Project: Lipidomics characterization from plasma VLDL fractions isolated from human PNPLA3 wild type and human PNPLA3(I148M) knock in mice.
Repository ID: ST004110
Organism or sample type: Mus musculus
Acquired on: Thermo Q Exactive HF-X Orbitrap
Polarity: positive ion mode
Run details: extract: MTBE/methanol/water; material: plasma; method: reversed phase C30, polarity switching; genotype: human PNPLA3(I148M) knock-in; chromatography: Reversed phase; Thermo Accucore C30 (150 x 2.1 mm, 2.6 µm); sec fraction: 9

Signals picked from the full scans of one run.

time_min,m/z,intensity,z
25.32,283.1762,5.2e5,-
25.32,415.3035,5.1e5,-
25.32,443.3347,4.9e5,-
25.32,221.1012,4.8e5,-
25.32,255.0751,4.7e5,-
25.32,231.1352,4.6e5,-
25.32,240.1081,3.9e5,-
25.32,244.1406,3.8e5,-
25.34,217.1297,1.5e7,1
25.34,213.1347,2.3e6,1
25.34,208.1195,1.4e6,-
25.34,267.1816,1.0e6,-
25.34,279.2180,9.5e5,-
25.34,251.1116,7.8e5,-
25.34,265.1659,7.6e5,-
25.34,255.1816,7.0e5,-
25.34,349.2344,6.1e5,-
25.34,277.2387,5.9e5,-
25.34,237.0959,5.8e5,-
25.34,317.1569,5.8e5,-
25.34,279.1817,5.7e5,-
25.34,295.2494,5.4e5,-
25.34,361.2331,5.2e5,-
25.34,263.1251,4.4e5,-
25.34,235.1189,4.1e5,-
25.34,260.1354,4.1e5,-
25.35,239.1502,4.4e6,1
25.35,205.1450,2.8e6,1
25.35,223.1187,1.9e6,-
25.35,331.1725,1.8e6,-
25.35,227.1503,1.6e6,-
25.35,229.1297,1.5e6,-
25.35,353.1545,1.5e6,-
25.35,255.0855,1.3e6,-
25.35,241.1660,1.1e6,-
25.35,267.2180,1.1e6,-
25.35,301.1619,8.0e5,-
25.35,294.9389,7.6e5,-
25.35,311.1441,7.1e5,-
25.35,226.1303,6.6e5,-
25.35,289.1616,6.2e5,-
25.35,243.1817,5.9e5,-
25.35,214.1300,5.0e5,-
25.35,430.9140,4.8e5,-
25.35,355.2089,4.8e5,-
25.35,254.1243,4.6e5,-
25.35,258.1563,4.6e5,-
25.35,395.2154,4.5e5,-
25.35,222.1352,4.4e5,-
25.35,267.1445,4.3e5,-
25.37,225.1348,8.8e6,1
25.37,211.1193,7.4e6,1
25.37,341.1933,3.5e6,1
25.37,209.1399,3.1e6,1
25.37,325.1617,2.9e6,-
25.37,226.9515,2.7e6,-
25.37,207.1606,2.7e6,1
25.37,315.1776,2.6e6,1
25.37,299.1826,2.0e6,-
25.37,345.1882,1.4e6,-
25.37,323.1826,1.4e6,-
25.37,337.1604,1.3e6,-
25.37,237.1347,1.2e6,-
25.37,253.2023,1.2e6,-
25.37,285.1670,1.2e6,-
25.37,367.1704,1.1e6,-
25.37,323.1454,9.7e5,-
25.37,329.1932,9.4e5,-
25.37,269.1608,8.5e5,-
25.37,313.1980,8.3e5,-
25.37,297.1670,8.3e5,-
25.37,365.2048,7.4e5,-
25.37,362.9261,6.0e5,-
25.37,282.1560,6.0e5,-
25.37,263.1868,5.8e5,-
25.37,288.9220,5.3e5,-
25.37,252.1818,5.3e5,-
25.37,351.2140,5.1e5,-
25.37,257.1609,5.1e5,-
25.37,367.2454,5.1e5,-
25.37,268.1769,5.1e5,-
25.37,293.2084,5.1e5,-
25.37,270.1560,4.7e5,-
25.37,321.1663,4.7e5,-
25.37,269.1972,4.3e5,-
25.37,303.1565,4.3e5,-
25.37,205.0197,4.1e5,-
25.37,279.1565,4.1e5,-
25.37,295.9567,4.0e5,-
25.37,280.1764,3.9e5,-
25.37,248.1508,3.8e5,-
25.38,211.1555,4.1e7,1
25.38,237.1711,6.4e6,1
25.38,223.1918,4.9e6,1
25.38,223.1555,4.2e6,1
25.38,339.1776,3.1e6,1
25.38,251.1504,2.4e6,1
25.38,353.1932,2.3e6,-
25.38,251.1866,2.2e6,1
25.38,311.1825,2.0e6,1
25.38,235.1555,1.9e6,-
25.38,327.1775,1.8e6,-
25.38,281.1721,1.6e6,-
25.38,325.1982,1.4e6,-
25.38,337.2346,1.4e6,-
25.38,339.2140,1.3e6,-
25.38,254.1613,1.1e6,-
25.38,268.1404,1.0e6,-
25.38,215.1140,1.0e6,-
25.38,309.2032,1.0e6,-
25.38,345.2761,9.9e5,1
25.38,213.1711,8.1e5,-
25.38,351.1771,7.8e5,-
25.38,205.1702,7.6e5,-
25.38,249.1709,6.9e5,-
25.38,379.2203,6.7e5,-
25.38,367.2089,6.7e5,-
25.38,335.2188,6.6e5,-
25.38,265.2024,6.6e5,-
25.38,309.1670,6.5e5,-
25.38,363.2253,6.5e5,-
25.38,265.1772,6.4e5,-
25.38,453.2206,6.3e5,-
25.38,313.1618,5.9e5,-
25.38,212.1516,5.9e5,-
25.38,272.9444,5.9e5,-
25.38,429.2210,5.7e5,-
25.38,455.2361,5.6e5,-
25.38,413.2262,5.6e5,-
25.38,283.2128,5.3e5,-
25.38,356.2040,5.2e5,-
25.38,439.2048,5.0e5,-
25.38,425.2258,4.7e5,-
25.38,279.1926,4.6e5,-
25.38,247.1556,4.4e5,-
25.38,439.2414,4.4e5,-
25.38,329.1569,4.4e5,-
25.38,228.1457,4.2e5,-
25.38,295.2129,4.1e5,-
25.38,441.2203,4.1e5,-
25.38,333.2033,4.0e5,-
25.38,210.1058,3.9e5,-
25.38,365.1929,3.9e5,-
25.40,252.1444,3.0e6,1
25.40,221.1399,2.9e6,1
25.40,207.1243,1.9e6,1
25.40,240.1456,1.4e6,-
25.40,365.2410,1.3e6,-
25.40,337.1983,9.6e5,1
25.40,293.1721,9.3e5,-
25.40,321.2033,9.1e5,-
25.40,353.2295,8.0e5,-
25.40,362.1510,7.8e5,-
25.40,295.2241,6.6e5,-
25.40,427.2416,6.5e5,-
25.40,283.1876,6.4e5,-
25.40,243.1115,5.8e5,-
25.40,331.2239,4.4e5,-
25.40,443.2365,4.4e5,-
25.40,347.2554,4.3e5,-
25.40,291.1560,4.1e5,-
25.40,230.1865,4.1e5,-
25.40,307.1502,4.0e5,-
25.40,219.1606,4.0e5,-
25.40,351.2502,4.0e5,-
25.40,467.2364,3.9e5,-
25.40,236.1506,3.9e5,-
25.40,409.2309,3.9e5,-
25.40,368.2040,3.8e5,-
25.41,209.1763,4.6e7,1
25.41,323.2190,1.6e6,1
25.41,230.1239,1.6e6,-
25.41,238.1664,1.5e6,-
25.41,331.2604,1.2e6,1
25.41,265.2136,1.1e6,-
25.41,295.1877,1.0e6,-
25.41,246.1015,8.7e5,1
25.41,249.1548,7.3e5,-
25.41,307.1876,6.5e5,-
25.41,210.1734,6.0e5,-
25.43,253.1771,9.9e5,-
25.43,224.1508,9.4e5,-
25.43,319.2240,5.5e5,-
25.43,235.1918,5.3e5,-
25.43,242.1977,4.4e5,-
25.44,269.1720,7.9e5,-
25.44,261.0659,6.9e5,-
25.44,211.0928,5.5e5,-
25.44,269.2336,5.3e5,-
25.44,398.3029,5.0e5,-
25.44,347.2304,4.9e5,-
25.44,229.1661,4.3e5,-
25.46,243.1565,1.9e6,1
25.46,225.1461,8.4e5,-
25.46,281.2336,5.7e5,-
25.46,305.2084,4.0e5,-
25.47,255.1564,1.1e6,-
25.49,239.1867,1.2e7,1
25.49,255.2180,2.8e6,1
25.49,235.1303,2.3e6,1
25.49,267.1928,1.7e6,1
25.49,215.1617,9.2e5,-
25.49,271.1877,7.8e5,-
25.49,311.2188,5.1e5,-
25.50,297.2034,1.5e6,-
25.50,333.2396,1.3e6,1
25.50,203.1505,9.8e5,-
25.50,292.1516,4.9e5,-
25.50,314.1526,4.2e5,-
25.52,221.1762,8.9e5,1
25.55,241.2023,4.5e6,1
25.55,257.1721,1.1e6,-
25.55,335.2553,7.3e5,1
25.55,249.1460,7.1e5,-
25.55,225.1580,5.3e5,-
25.55,253.1408,4.9e5,-
25.56,288.1778,4.2e5,-
25.56,275.1615,3.8e5,-
25.58,225.1711,6.7e7,1
25.58,226.1679,1.1e6,-
25.58,265.2388,9.5e5,-
25.61,227.1866,1.5e6,-
25.61,225.1815,4.8e5,-
25.62,245.1721,2.9e6,1
25.62,227.1615,1.2e6,1
25.62,251.2231,8.8e5,1
25.62,225.1841,4.8e5,-
25.67,242.1613,3.8e5,-
25.68,227.0703,2.0e6,1
25.68,287.1825,5.1e5,-
25.73,218.0715,4.3e5,-
25.78,211.1167,6.1e6,1
25.78,351.1286,3.9e5,-
25.80,208.0396,1.4e6,-
25.84,245.0544,6.3e5,-
25.91,223.0702,8.1e5,-
26.07,242.0350,1.6e6,-
26.07,225.1350,1.2e6,-
26.07,226.0123,1.1e6,-
26.07,261.0661,1.0e6,-
26.07,201.0085,5.3e5,-
26.07,228.0078,4.7e5,-
26.07,256.0870,4.6e5,-
26.10,701.6199,2.0e6,1
26.10,482.4059,1.2e6,-
26.10,352.3213,1.0e6,-
26.10,438.3795,1.0e6,-
26.10,526.4324,1.0e6,-
26.10,570.4585,8.5e5,-
26.10,681.6518,8.3e5,1
26.10,410.3483,7.9e5,-
26.10,366.3218,7.7e5,-
26.10,685.6256,7.0e5,-
26.10,336.3263,6.8e5,-
26.10,614.4849,6.1e5,-
26.10,443.3349,5.9e5,-
26.10,468.3905,5.8e5,-
26.10,512.4168,5.7e5,-
26.10,699.6048,5.7e5,-
26.10,371.2772,5.7e5,-
26.10,282.2793,5.4e5,-
26.10,454.3746,5.1e5,-
26.10,496.4215,5.0e5,-
26.10,415.3037,4.9e5,-
26.10,556.4430,4.6e5,-
26.10,338.3420,4.5e5,-
26.10,424.3639,4.4e5,-
26.10,394.3536,4.4e5,-
26.10,298.2742,4.3e5,-
26.10,723.6022,4.0e5,-
26.26,242.0350,6.9e5,-
26.26,261.0661,4.0e5,-
26.38,242.0350,4.2e5,-
27.36,482.4058,6.4e5,1
27.36,701.6197,5.4e5,1
27.36,526.4321,4.9e5,-
27.36,570.4585,4.1e5,1
27.36,352.3212,3.9e5,-
28.16,242.0349,1.6e6,-
28.16,261.0659,8.1e5,-
28.16,256.0868,5.2e5,-
28.16,201.0084,4.5e5,-
